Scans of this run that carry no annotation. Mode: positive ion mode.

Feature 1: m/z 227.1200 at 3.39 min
# Ion m/z	Height
77.0386	53
79.0544	53
92.0650	53
97.0404	999
111.0553	75
124.1177	57
146.1057	91
168.1371	152
181.0750	387
181.0853	142

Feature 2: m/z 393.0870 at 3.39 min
# Ion m/z	Height
70.0634	820
140.9815	623
145.0095	862
145.0174	650
235.1460	689
243.1242	689
247.0959	721
261.0243	623
266.1753	818
266.1854	999

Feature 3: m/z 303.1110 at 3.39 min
# Ion m/z	Height
86.0673	473
99.0059	392
124.0836	771
169.0611	338
172.8636	825
190.1306	338
217.1113	999
222.0500	514
229.1284	352
285.0754	500

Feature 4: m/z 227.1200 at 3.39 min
# Ion m/z	Height
79.0564	73
81.0632	75
91.0557	93
97.0388	999
97.0452	350
100.9344	57
105.0712	72
111.0524	60
167.1181	88
181.0738	160

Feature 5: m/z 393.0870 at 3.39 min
# Ion m/z	Height
102.0604	330
120.0825	478
180.0641	417
191.0615	499
210.1046	495
266.1851	999
266.2036	321
272.1671	321
331.1383	278
376.1384	287

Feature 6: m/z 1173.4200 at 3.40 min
# Ion m/z	Height
812.2677	284
1103.7456	289
1107.0266	263
1113.3608	279
1113.7202	274
1136.3763	243
1156.0438	304
1167.3828	654
1168.0438	999
1168.4362	315

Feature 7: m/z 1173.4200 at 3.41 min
# Ion m/z	Height
812.2665	390
839.7421	359
1113.0323	359
1113.3456	397
1113.3867	366
1124.7510	390
1164.4099	581
1167.3590	429
1167.3912	999
1167.7166	670

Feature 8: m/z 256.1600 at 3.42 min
# Ion m/z	Height
81.0691	173
83.0868	233
83.0921	311
112.1126	999
112.1219	135
115.0547	129
135.0479	205
174.0500	186
174.0603	186
179.0690	170

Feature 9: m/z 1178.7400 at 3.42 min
# Ion m/z	Height
765.2432	217
875.8675	211
973.4371	180
1009.6400	186
1098.0956	211
1143.3269	248
1152.0170	205
1173.3905	216
1174.0714	286
1178.7427	999

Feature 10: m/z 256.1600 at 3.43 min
# Ion m/z	Height
81.0700	138
83.0887	96
94.0794	80
95.0834	173
112.1127	999
123.0672	69
123.0760	70
141.1082	78
174.1115	69
197.0693	96

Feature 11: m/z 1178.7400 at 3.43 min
# Ion m/z	Height
585.2258	654
939.2392	600
957.2515	399
1008.2024	527
1104.5011	381
1113.3245	963
1135.3816	690
1160.9504	490
1172.7032	454
1173.7343	999

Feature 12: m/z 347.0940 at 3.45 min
# Ion m/z	Height
139.0534	454
191.0784	415
230.0579	357
247.0425	551
248.0937	348
267.0183	638
275.1093	386
292.2157	348
301.1318	999
303.1048	348

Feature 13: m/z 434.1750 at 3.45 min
# Ion m/z	Height
131.0243	780
163.0746	275
272.1428	437
278.1215	287
280.0850	281
334.1759	268
346.1019	275
360.2165	281
376.1945	999
406.2182	462

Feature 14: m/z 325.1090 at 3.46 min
# Ion m/z	Height
151.0328	185
151.0794	112
178.0202	170
191.0826	999
191.0924	348
192.0849	150
194.0635	105
251.0659	127
263.0768	111
307.0796	322

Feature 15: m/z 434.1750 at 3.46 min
# Ion m/z	Height
173.1069	546
198.0054	453
201.0576	361
244.1617	299
269.9806	361
276.0232	999
288.9952	309
333.1172	402
345.0984	443
402.1310	412

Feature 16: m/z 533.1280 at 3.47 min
# Ion m/z	Height
145.0623	51
227.0538	437
275.6929	93
329.0846	999
330.0825	117
330.0968	93
365.2126	58
442.2039	66
515.2128	52
515.2888	66

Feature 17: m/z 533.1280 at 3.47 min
# Ion m/z	Height
144.0618	48
155.0793	52
227.0522	274
227.0648	97
228.0509	58
329.0867	999
330.0881	93
330.1013	49
373.1156	49
373.1869	37

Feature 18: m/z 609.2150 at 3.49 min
# Ion m/z	Height
86.1000	682
132.0431	755
272.1334	524
280.1048	658
320.7827	487
363.0641	560
401.1054	987
451.2321	560
458.1174	999
580.0082	901

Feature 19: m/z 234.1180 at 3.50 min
# Ion m/z	Height
106.0645	102
107.0500	254
116.0507	189
134.0596	999
134.0665	467
135.0461	138
135.0595	87
152.0710	71
152.0788	49
152.0844	44

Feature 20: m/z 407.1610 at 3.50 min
# Ion m/z	Height
86.0964	397
179.1313	726
215.1404	511
219.0421	454
270.0816	420
281.1030	397
296.0498	420
303.0978	829
363.1508	999
364.2266	420

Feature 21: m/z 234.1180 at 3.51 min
# Ion m/z	Height
105.0406	33
106.0659	111
107.0495	250
107.0587	76
107.0704	40
116.0500	109
134.0608	999
135.0382	51
135.0636	32
152.0702	38

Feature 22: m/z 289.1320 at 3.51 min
# Ion m/z	Height
121.1047	391
145.1023	371
146.1018	340
161.0015	999
162.1053	948
169.0875	350
208.1056	659
211.0636	773
213.1265	319
254.1230	371

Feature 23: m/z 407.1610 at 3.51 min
# Ion m/z	Height
127.9831	694
144.9771	762
223.0927	728
264.1306	593
305.1624	643
319.1449	864
349.1987	660
363.1587	999
363.1808	694
367.0564	762

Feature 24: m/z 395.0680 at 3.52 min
# Ion m/z	Height
162.9982	322
199.0245	271
219.0597	808
219.0703	999
220.0701	475
234.0894	370
244.0246	242
261.0789	196
319.0770	193
377.0951	394

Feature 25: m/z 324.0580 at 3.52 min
# Ion m/z	Height
218.0899	27
222.1021	28
264.0762	21
278.0869	124
296.0809	45
306.0763	999
307.0784	115

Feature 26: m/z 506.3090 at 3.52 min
# Ion m/z	Height
70.0676	788
115.0421	411
149.8132	399
170.0592	444
244.1111	366
245.0570	411
288.1367	366
420.2682	588
464.2578	999
488.1977	450

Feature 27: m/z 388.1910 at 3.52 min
# Ion m/z	Height
114.0956	238
128.1078	361
139.0469	248
144.0990	248
150.0888	233
199.0983	243
235.1540	314
241.1530	870
241.1643	999
269.0905	440

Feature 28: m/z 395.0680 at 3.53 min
# Ion m/z	Height
219.0648	999
220.0745	125
239.0908	111
261.0746	137
262.0926	128
265.1338	154
270.9780	130
291.1689	113
294.0089	113
377.0822	147

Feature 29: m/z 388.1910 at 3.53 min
# Ion m/z	Height
116.1146	747
128.1131	723
144.0010	464
185.0534	338
209.0887	456
210.1356	433
213.9905	346
241.1555	999
254.0957	456
353.0657	330

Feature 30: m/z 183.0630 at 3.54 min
# Ion m/z	Height
56.9416	98
97.9699	160
100.9294	103
115.0546	999
116.0583	122
129.0695	99
142.0685	154
154.0757	91
168.0687	381
181.0833	101

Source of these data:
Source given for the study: cover crops
Preparation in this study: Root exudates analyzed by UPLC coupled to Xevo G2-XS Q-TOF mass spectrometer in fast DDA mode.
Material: root exudate
Dataset: CoverCrop RootExudates LCMS/MS DDA
